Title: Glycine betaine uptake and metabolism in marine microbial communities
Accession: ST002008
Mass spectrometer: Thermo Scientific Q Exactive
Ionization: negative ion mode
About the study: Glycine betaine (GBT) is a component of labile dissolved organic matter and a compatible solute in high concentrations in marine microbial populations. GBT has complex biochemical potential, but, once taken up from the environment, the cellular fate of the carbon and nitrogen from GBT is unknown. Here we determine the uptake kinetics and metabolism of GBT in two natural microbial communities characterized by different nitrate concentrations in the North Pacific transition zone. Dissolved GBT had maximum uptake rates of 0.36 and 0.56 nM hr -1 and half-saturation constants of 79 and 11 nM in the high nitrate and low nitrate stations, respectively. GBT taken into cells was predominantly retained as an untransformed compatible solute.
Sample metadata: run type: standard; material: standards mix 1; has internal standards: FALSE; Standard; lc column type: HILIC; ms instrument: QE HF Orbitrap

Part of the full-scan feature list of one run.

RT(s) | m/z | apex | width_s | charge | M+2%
104 | 80.011 | 1.7e5 | 50 | - | -
104 | 560.876 | 1.7e5 | 23 | - | -
104 | 61.037 | 1.4e5 | 8 | - | -
104 | 239.140 | 1.3e5 | 23 | - | -
105 | 184.062 | 1.6e5 | 10 | - | -
107 | 281.249 | 1.2e5 | 28 | - | -
107 | 110.043 | 8.1e4 | 12 | - | -
108 | 561.096 | 1.7e5 | 5 | - | -
109 | 125.035 | 1.7e5 | 14 | - | -
109 | 107.037 | 1.2e5 | 9 | - | -
110 | 293.176 | 3.5e5 | 96 | - | -
111 | 123.901 | 1.4e5 | 37 | - | -
112 | 60.983 | 7.6e5 | 6 | - | -
112 | 162.959 | 1.6e5 | 10 | - | -
112 | 89.023 | 1.1e5 | 31 | - | -
113 | 214.080 | 2.3e5 | 22 | - | -
113 | 188.939 | 1.2e5 | 10 | - | -
114 | 228.932 | 1.8e5 | 8 | - | -
114 | 336.328 | 1.6e5 | 39 | - | -
114 | 96.969 | 9.9e4 | 7 | - | -
116 | 325.185 | 1.2e5 | 8 | - | -
117 | 121.051 | 7.2e5 | 5 | - | -
117 | 136.051 | 6.1e5 | 11 | - | -
117 | 118.040 | 5.1e5 | 12 | - | -
117 | 201.078 | 1.6e5 | 10 | - | -
117 | 213.088 | 1.4e5 | 5 | - | -
117 | 167.057 | 1.1e5 | 11 | - | -
118 | 130.040 | 5.9e5 | 8 | - | -
118 | 133.051 | 5.7e5 | 5 | - | -
118 | 68.013 | 5.7e5 | 19 | - | -
118 | 123.055 | 5.7e5 | 5 | - | -
118 | 105.045 | 5.6e5 | 5 | - | -
118 | 131.035 | 5.4e5 | 8 | - | -
118 | 148.051 | 5.2e5 | 12 | - | -
118 | 171.067 | 5.1e5 | 8 | - | -
118 | 134.035 | 5.0e5 | 12 | - | -
118 | 186.078 | 4.9e5 | 5 | - | -
118 | 65.997 | 3.9e5 | 13 | - | -
118 | 162.066 | 3.3e5 | 12 | - | -
118 | 198.078 | 3.0e5 | 23 | - | -
118 | 149.046 | 1.9e5 | 9 | - | -
118 | 225.089 | 1.8e5 | 10 | - | -
118 | 185.082 | 1.4e5 | 11 | - | -
118 | 191.093 | 1.4e5 | 12 | - | -
119 | 93.008 | 2.4e5 | 8 | - | -
120 | 60.979 | 2.6e5 | 35 | - | -
120 | 107.024 | 2.5e5 | 12 | - | -
120 | 101.023 | 1.2e5 | 9 | - | -
122 | 563.112 | 9.0e5 | 6 | 1 | -
122 | 380.978 | 7.9e5 | 7 | 1 | -
122 | 107.043 | 7.1e5 | 7 | - | -
122 | 147.067 | 5.2e5 | 9 | - | -
122 | 175.062 | 4.0e5 | 13 | - | -
122 | 146.071 | 3.1e5 | 10 | - | -
122 | 134.071 | 2.7e5 | 18 | - | -
122 | 161.082 | 2.4e5 | 9 | - | -
122 | 202.073 | 2.3e5 | 17 | - | -
122 | 108.019 | 2.2e5 | 8 | - | -
122 | 146.035 | 1.3e5 | 11 | - | -
122 | 128.034 | 1.2e5 | 35 | - | -
123 | 227.897 | 2.3e5 | 29 | - | -
124 | 303.035 | 4.4e5 | 8 | - | -
124 | 171.138 | 3.2e5 | 154 | - | -
124 | 325.185 | 1.4e5 | 35 | - | -
124 | 108.039 | 8.3e4 | 8 | - | -
125 | 60.870 | 7.3e5 | 22 | - | -
126 | 61.005 | 2.6e5 | 33 | - | -
126 | 161.045 | 2.6e5 | 4 | - | -
127 | 165.040 | 3.3e5 | 7 | - | -
127 | 61.036 | 2.6e5 | 22 | - | -
130 | 80.011 | 1.4e5 | 9 | - | -
130 | 96.976 | 1.1e5 | 10 | - | -
131 | 61.017 | 8.2e5 | 8 | - | -
131 | 129.091 | 7.0e5 | 7 | - | -
131 | 239.140 | 1.7e5 | 50 | - | -
131 | 61.010 | 1.2e5 | 8 | - | -
133 | 61.002 | 7.0e5 | 8 | - | -
134 | 188.939 | 1.2e5 | 6 | - | -
135 | 227.894 | 2.2e5 | 17 | - | -
136 | 130.040 | 7.9e5 | 4 | - | -
136 | 131.035 | 7.1e5 | 5 | - | -
136 | 157.051 | 5.9e5 | 8 | - | -
136 | 135.067 | 3.1e5 | 12 | - | -
136 | 162.067 | 3.0e5 | 13 | - | -
136 | 191.038 | 2.0e5 | 5 | - | -
136 | 60.974 | 1.9e5 | 25 | - | -
136 | 164.082 | 1.5e5 | 8 | - | -
136 | 87.008 | 1.2e5 | 18 | - | -
137 | 87.019 | 1.2e5 | 9 | - | -
138 | 381.090 | 2.5e5 | 5 | - | -
138 | 125.035 | 2.0e5 | 8 | - | -
139 | 61.115 | 7.7e5 | 16 | - | -
139 | 159.048 | 2.6e5 | 6 | - | -
139 | 61.998 | 1.8e5 | 7 | - | -
139 | 188.939 | 1.5e5 | 12 | - | -
139 | 139.075 | 1.5e5 | 5 | - | -
140 | 107.037 | 1.4e5 | 12 | - | -
141 | 61.027 | 3.3e5 | 74 | - | -
141 | 227.891 | 2.0e5 | 5 | - | -
142 | 199.170 | 2.7e5 | 70 | - | -
142 | 225.007 | 1.8e5 | 5 | - | -
144 | 71.013 | 1.9e5 | 7 | - | -
146 | 60.979 | 2.0e5 | 34 | - | -
147 | 135.044 | 8.1e5 | 6 | - | -
147 | 162.959 | 1.3e5 | 34 | - | -
148 | 60.870 | 4.6e5 | 5 | - | -
149 | 82.029 | 7.1e5 | 4 | - | -
149 | 68.013 | 6.0e5 | 5 | - | -
149 | 99.019 | 4.9e5 | 4 | - | -
149 | 138.066 | 3.7e5 | 25 | - | -
149 | 92.049 | 1.8e5 | 60 | - | -
149 | 96.008 | 1.7e5 | 10 | - | -
149 | 137.035 | 1.6e5 | 7 | - | -
150 | 121.051 | 7.8e5 | 13 | - | -
150 | 163.062 | 7.4e5 | 7 | - | -
150 | 120.056 | 7.3e5 | 7 | - | -
150 | 148.051 | 7.2e5 | 11 | - | -
150 | 136.051 | 6.1e5 | 12 | - | -
150 | 105.045 | 6.1e5 | 8 | - | -
150 | 159.067 | 5.8e5 | 7 | - | -
150 | 81.045 | 5.4e5 | 11 | - | -
150 | 147.067 | 5.0e5 | 10 | - | -
150 | 150.066 | 5.0e5 | 10 | - | -
150 | 95.024 | 4.9e5 | 7 | - | -
150 | 123.055 | 4.9e5 | 8 | - | -
150 | 111.055 | 4.0e5 | 14 | - | -
150 | 124.051 | 3.8e5 | 10 | - | -
150 | 134.071 | 2.9e5 | 22 | - | -
150 | 189.078 | 2.6e5 | 25 | - | -
150 | 202.073 | 2.2e5 | 6 | - | -
150 | 149.046 | 1.6e5 | 22 | - | -
150 | 187.062 | 1.6e5 | 8 | - | -
150 | 183.067 | 1.5e5 | 8 | - | -
150 | 164.082 | 1.2e5 | 8 | - | -
151 | 214.080 | 2.0e5 | 13 | - | -
151 | 87.008 | 1.2e5 | 19 | - | -
152 | 171.067 | 6.2e5 | 10 | - | -
152 | 200.094 | 1.6e5 | 6 | - | -
153 | 175.062 | 3.2e5 | 12 | - | -
153 | 162.067 | 3.1e5 | 10 | - | -
153 | 146.071 | 2.6e5 | 8 | - | -
153 | 281.248 | 1.9e5 | 8 | - | -
153 | 125.035 | 1.7e5 | 10 | - | -
153 | 107.037 | 1.5e5 | 8 | - | -
153 | 104.024 | 1.4e5 | 8 | - | -
153 | 161.046 | 1.3e5 | 6 | - | -
153 | 158.046 | 9.6e4 | 8 | - | -
154 | 133.051 | 6.4e5 | 10 | - | -
154 | 131.035 | 6.1e5 | 10 | - | -
154 | 122.035 | 6.1e5 | 11 | - | -
154 | 110.035 | 5.2e5 | 7 | - | -
154 | 65.997 | 4.1e5 | 9 | - | -
154 | 108.056 | 2.8e5 | 11 | - | -
154 | 97.040 | 2.8e5 | 21 | - | -
154 | 96.056 | 2.4e5 | 8 | - | -
154 | 190.073 | 2.3e5 | 11 | - | -
154 | 121.040 | 2.2e5 | 8 | - | -
154 | 227.888 | 2.2e5 | 17 | - | -
154 | 119.060 | 2.1e5 | 8 | - | -
154 | 123.067 | 2.1e5 | 12 | - | -
154 | 161.082 | 2.0e5 | 11 | - | -
154 | 216.089 | 1.8e5 | 11 | - | -
154 | 88.003 | 1.6e5 | 29 | - | -
154 | 165.077 | 1.6e5 | 22 | - | -
154 | 239.106 | 1.4e5 | 24 | - | -
154 | 173.046 | 1.4e5 | 8 | - | -
154 | 336.327 | 1.3e5 | 19 | - | -
154 | 185.082 | 1.2e5 | 11 | - | -
154 | 134.059 | 1.1e5 | 8 | - | -
155 | 60.947 | 4.2e5 | 11 | - | -
155 | 61.036 | 3.0e5 | 26 | - | -
155 | 193.050 | 2.1e5 | 24 | - | -
155 | 128.034 | 1.2e5 | 15 | - | -
155 | 122.966 | 9.9e4 | 8 | - | -
156 | 61.027 | 2.9e5 | 17 | - | -
156 | 141.000 | 1.7e5 | 8 | - | -
156 | 228.932 | 1.7e5 | 28 | - | -
156 | 80.011 | 1.4e5 | 16 | - | -
157 | 108.019 | 3.3e5 | 11 | - | -
157 | 80.916 | 1.2e5 | 14 | - | -
158 | 60.869 | 7.3e5 | 17 | - | -
159 | 165.022 | 6.7e5 | 4 | - | -
159 | 150.026 | 5.9e5 | 4 | - | -
159 | 101.023 | 5.0e5 | 6 | - | -
159 | 279.048 | 3.4e5 | 4 | - | -
159 | 117.018 | 1.4e5 | 12 | - | -
160 | 202.072 | 8.2e5 | 3 | - | -
160 | 157.086 | 1.0e5 | 5 | - | -
161 | 85.028 | 4.3e5 | 13 | - | -
161 | 243.992 | 3.9e5 | 3 | - | -
161 | 166.048 | 3.8e5 | 4 | - | -
161 | 60.979 | 3.0e5 | 21 | - | -
161 | 560.876 | 2.5e5 | 25 | - | -
161 | 123.901 | 1.6e5 | 34 | - | -
163 | 165.019 | 3.6e5 | 36 | - | -
164 | 213.073 | 1.7e5 | 7 | - | -
164 | 138.019 | 1.5e5 | 85 | - | -
165 | 132.056 | 9.0e5 | 6 | - | -
165 | 91.029 | 8.9e5 | 4 | - | -
165 | 82.040 | 7.1e5 | 5 | - | -
165 | 65.013 | 6.5e5 | 4 | - | -
165 | 145.051 | 6.0e5 | 4 | - | -
165 | 61.009 | 1.7e5 | 21 | - | -
165 | 111.019 | 1.6e5 | 26 | - | -
166 | 137.035 | 1.5e5 | 12 | - | -
166 | 74.993 | 1.3e5 | 13 | - | -
167 | 146.965 | 2.0e5 | 7 | - | -
167 | 214.081 | 1.5e5 | 6 | - | -
167 | 96.976 | 1.2e5 | 40 | - | -
167 | 89.023 | 1.1e5 | 15 | - | -
168 | 162.959 | 1.8e5 | 28 | - | -
168 | 208.061 | 1.4e5 | 21 | - | -
168 | 80.011 | 1.9e5 | 27 | - | -
168 | 188.093 | 1.3e5 | 23 | - | -
168 | 97.040 | 1.2e5 | 10 | - | -
168 | 325.184 | 1.1e5 | 9 | - | -
168 | 239.107 | 1.0e5 | 12 | - | -
169 | 194.905 | 4.2e5 | 73 | - | -
170 | 339.904 | 7.5e5 | 31 | - | -
170 | 164.035 | 2.2e5 | 66 | - | -
170 | 118.926 | 9.7e4 | 7 | - | -
171 | 82.029 | 4.9e5 | 7 | - | -
171 | 61.009 | 1.9e5 | 8 | - | -
171 | 96.008 | 1.6e5 | 6 | - | -
171 | 87.019 | 9.6e4 | 10 | - | -
173 | 188.056 | 1.3e5 | 16 | - | -
173 | 239.113 | 9.4e4 | 12 | - | -
174 | 91.029 | 7.9e5 | 7 | - | -
174 | 145.051 | 5.9e5 | 7 | - | -
174 | 171.067 | 4.8e5 | 6 | - | -
174 | 116.933 | 4.5e5 | 91 | - | -
174 | 130.040 | 4.4e5 | 8 | - | -
175 | 60.869 | 4.9e5 | 8 | - | -
175 | 122.966 | 1.1e5 | 13 | - | -
176 | 154.087 | 9.8e4 | 7 | - | -
179 | 61.003 | 3.3e5 | 18 | - | -
179 | 188.939 | 1.4e5 | 19 | - | -
179 | 166.957 | 8.4e4 | 7 | - | -
180 | 60.957 | 2.9e5 | 30 | - | -
180 | 89.023 | 9.3e4 | 4 | - | -
181 | 227.885 | 2.1e5 | 20 | - | -
181 | 61.008 | 1.4e5 | 10 | - | -
181 | 239.140 | 1.2e5 | 11 | - | -
182 | 228.932 | 1.8e5 | 31 | - | -
182 | 61.027 | 3.0e5 | 44 | - | -
183 | 109.040 | 8.9e5 | 6 | - | -
183 | 82.040 | 6.2e5 | 5 | - | -
183 | 92.024 | 4.2e5 | 7 | - | -
183 | 148.051 | 3.1e5 | 6 | - | -
183 | 122.035 | 2.4e5 | 4 | - | -
183 | 189.078 | 1.4e5 | 4 | - | -
184 | 121.051 | 3.7e5 | 6 | - | -
184 | 131.035 | 3.4e5 | 5 | - | -
184 | 133.051 | 3.2e5 | 5 | - | -
184 | 130.040 | 3.0e5 | 6 | - | -
184 | 105.045 | 3.0e5 | 7 | - | -
184 | 147.067 | 2.8e5 | 6 | - | -
184 | 118.040 | 2.8e5 | 7 | - | -
184 | 171.067 | 2.2e5 | 6 | - | -
185 | 132.056 | 7.9e5 | 7 | - | -
185 | 96.056 | 1.3e5 | 6 | - | -
187 | 134.046 | 9.2e5 | 35 | - | -
187 | 296.083 | 1.4e5 | 16 | - | -
187 | 157.011 | 1.1e5 | 17 | - | -
188 | 96.959 | 4.2e5 | 4 | - | -
189 | 227.202 | 1.4e5 | 32 | - | -
190 | 325.185 | 1.7e5 | 35 | - | -
192 | 109.040 | 9.0e5 | 6 | - | -
192 | 96.008 | 9.6e4 | 7 | - | -
193 | 386.157 | 1.5e5 | 13 | - | -
193 | 118.926 | 1.0e5 | 13 | - | -
193 | 386.176 | 8.7e4 | 7 | - | -
194 | 60.870 | 7.9e5 | 25 | - | -
194 | 61.036 | 2.7e5 | 31 | - | -
195 | 141.001 | 9.4e4 | 10 | - | -
196 | 115.039 | 1.4e5 | 23 | - | -
196 | 305.082 | 1.0e5 | 14 | - | -
196 | 336.328 | 9.0e4 | 15 | - | -
196 | 147.067 | 8.4e5 | 8 | - | -
196 | 123.055 | 8.4e5 | 7 | - | -
196 | 111.055 | 7.9e5 | 5 | - | -
196 | 110.035 | 7.3e5 | 5 | - | -
196 | 82.029 | 7.3e5 | 5 | - | -
196 | 150.066 | 7.2e5 | 7 | - | -
196 | 81.045 | 7.2e5 | 4 | - | -
196 | 122.035 | 7.1e5 | 8 | - | -
196 | 124.051 | 6.1e5 | 7 | - | -
196 | 138.066 | 6.1e5 | 6 | - | -
196 | 96.056 | 5.9e5 | 6 | - | -
196 | 95.024 | 5.8e5 | 5 | - | -
196 | 65.997 | 4.9e5 | 16 | - | -
196 | 149.046 | 3.7e5 | 8 | - | -
196 | 162.078 | 3.5e5 | 7 | - | -
196 | 114.019 | 2.3e5 | 12 | - | -
197 | 159.067 | 7.6e5 | 7 | - | -
197 | 359.019 | 1.4e5 | 33 | - | -
198 | 239.113 | 7.4e4 | 6 | - | -
199 | 483.173 | 3.2e5 | 19 | - | -
199 | 60.980 | 3.1e5 | 13 | - | -
199 | 325.066 | 1.8e5 | 13 | - | -
199 | 281.249 | 1.2e5 | 9 | - | -
200 | 127.050 | 1.0e5 | 20 | - | -
201 | 303.058 | 2.3e5 | 22 | - | -
201 | 285.073 | 1.2e5 | 13 | - | -
202 | 117.928 | 3.8e5 | 26 | - | -
204 | 304.079 | 6.5e5 | 36 | - | -
204 | 277.060 | 5.9e5 | 32 | - | -
204 | 61.006 | 1.8e5 | 13 | - | -
204 | 96.008 | 1.1e5 | 7 | - | -
205 | 61.998 | 2.3e5 | 13 | - | -
205 | 72.008 | 1.7e5 | 20 | - | -
205 | 99.925 | 1.3e5 | 21 | - | -
205 | 188.939 | 1.1e5 | 9 | - | -
205 | 89.023 | 9.0e4 | 20 | - | -
206 | 227.883 | 2.0e5 | 17 | - | -
206 | 323.007 | 1.6e5 | 15 | - | -
206 | 92.049 | 1.3e5 | 22 | - | -
206 | 157.012 | 1.2e5 | 8 | - | -
207 | 242.086 | 2.6e5 | 27 | - | -
207 | 87.008 | 1.8e5 | 36 | - | -
208 | 263.065 | 3.5e5 | 33 | - | -
208 | 213.073 | 1.8e5 | 27 | - | -
210 | 279.057 | 2.0e5 | 26 | - | -
210 | 61.009 | 1.4e5 | 11 | - | -
210 | 60.973 | 1.3e5 | 9 | - | -
210 | 60.957 | 1.8e5 | 8 | - | -
210 | 154.087 | 1.5e5 | 27 | - | -
211 | 61.036 | 2.7e5 | 11 | - | -
211 | 560.876 | 1.6e5 | 28 | - | -
211 | 137.035 | 9.8e4 | 8 | - | -
213 | 60.957 | 3.6e5 | 42 | - | -
213 | 239.140 | 1.2e5 | 15 | - | -
214 | 239.107 | 1.0e5 | 9 | - | -
214 | 188.092 | 9.3e4 | 9 | - | -
214 | 222.970 | 8.8e4 | 5 | - | -
216 | 100.039 | 1.1e5 | 16 | - | -
217 | 281.249 | 1.1e5 | 24 | - | -
218 | 122.035 | 1.8e5 | 11 | - | -
218 | 228.069 | 8.9e4 | 8 | - | -
219 | 92.024 | 3.2e5 | 6 | - | -
219 | 228.932 | 1.6e5 | 8 | - | -
219 | 325.184 | 1.4e5 | 11 | - | -
220 | 96.976 | 1.4e5 | 25 | - | -
220 | 61.009 | 1.4e5 | 22 | - | -
221 | 87.019 | 9.5e4 | 5 | - | -
222 | 227.882 | 2.0e5 | 8 | - | -
223 | 120.056 | 5.3e5 | 3 | - | -
223 | 61.017 | 4.8e5 | 16 | - | -
223 | 61.027 | 3.2e5 | 31 | - | -
223 | 60.958 | 2.4e5 | 6 | - | -
223 | 118.926 | 7.7e4 | 8 | - | -
224 | 60.870 | 7.1e5 | 41 | - | -
224 | 115.039 | 1.1e5 | 5 | - | -
225 | 134.894 | 1.3e5 | 8 | - | -
225 | 172.957 | 9.7e4 | 6 | - | -
226 | 368.996 | 4.9e5 | 8 | - | -
226 | 117.018 | 1.1e5 | 24 | - | -
226 | 294.179 | 8.3e4 | 8 | - | -
226 | 63.999 | 1.6e5 | 11 | - | -
226 | 138.019 | 1.3e5 | 11 | - | -
226 | 443.644 | 1.1e5 | 8 | - | -
226 | 215.837 | 1.1e5 | 10 | - | -
227 | 88.003 | 1.3e5 | 15 | - | -
228 | 316.739 | 4.7e5 | 9 | - | -
228 | 122.967 | 8.5e4 | 20 | - | -
229 | 91.029 | 6.4e5 | 5 | - | -
229 | 227.879 | 2.1e5 | 19 | - | -
230 | 188.905 | 1.8e5 | 9 | - | -
231 | 318.738 | 2.2e5 | 10 | - | -
232 | 112.984 | 1.6e5 | 133 | - | -
232 | 115.039 | 8.8e4 | 10 | - | -
233 | 99.019 | 4.1e5 | 5 | - | -
233 | 118.040 | 2.5e5 | 9 | - | -
233 | 72.008 | 1.5e5 | 24 | - | -
233 | 72.992 | 1.1e5 | 8 | - | -
234 | 154.087 | 1.5e5 | 11 | - | -
235 | 61.017 | 7.6e5 | 13 | - | -
235 | 146.965 | 2.9e5 | 18 | - | -
236 | 239.113 | 8.8e4 | 14 | - | -
237 | 60.957 | 2.8e5 | 12 | - | -
237 | 61.010 | 1.7e5 | 25 | - | -
237 | 228.932 | 9.9e4 | 7 | - | -
237 | 473.283 | 8.8e4 | 10 | - | -
238 | 239.107 | 1.0e5 | 8 | - | -
239 | 114.935 | 6.9e5 | 20 | - | -
240 | 325.184 | 1.7e5 | 9 | - | -
241 | 249.970 | 3.8e5 | 86 | - | -
241 | 61.027 | 3.2e5 | 76 | - | -
242 | 60.976 | 1.7e5 | 8 | - | -
242 | 63.999 | 1.3e5 | 6 | - | -
244 | 131.053 | 2.6e5 | 8 | - | -
244 | 102.055 | 1.3e5 | 8 | - | -
244 | 122.967 | 1.0e5 | 13 | - | -
244 | 96.056 | 9.6e4 | 8 | - | -
246 | 121.051 | 3.0e5 | 4 | - | -
246 | 92.049 | 1.6e5 | 66 | - | -
246 | 111.019 | 1.5e5 | 19 | - | -
246 | 138.019 | 1.3e5 | 14 | - | -
246 | 100.039 | 1.2e5 | 15 | - | -
248 | 214.081 | 1.9e5 | 24 | - | -
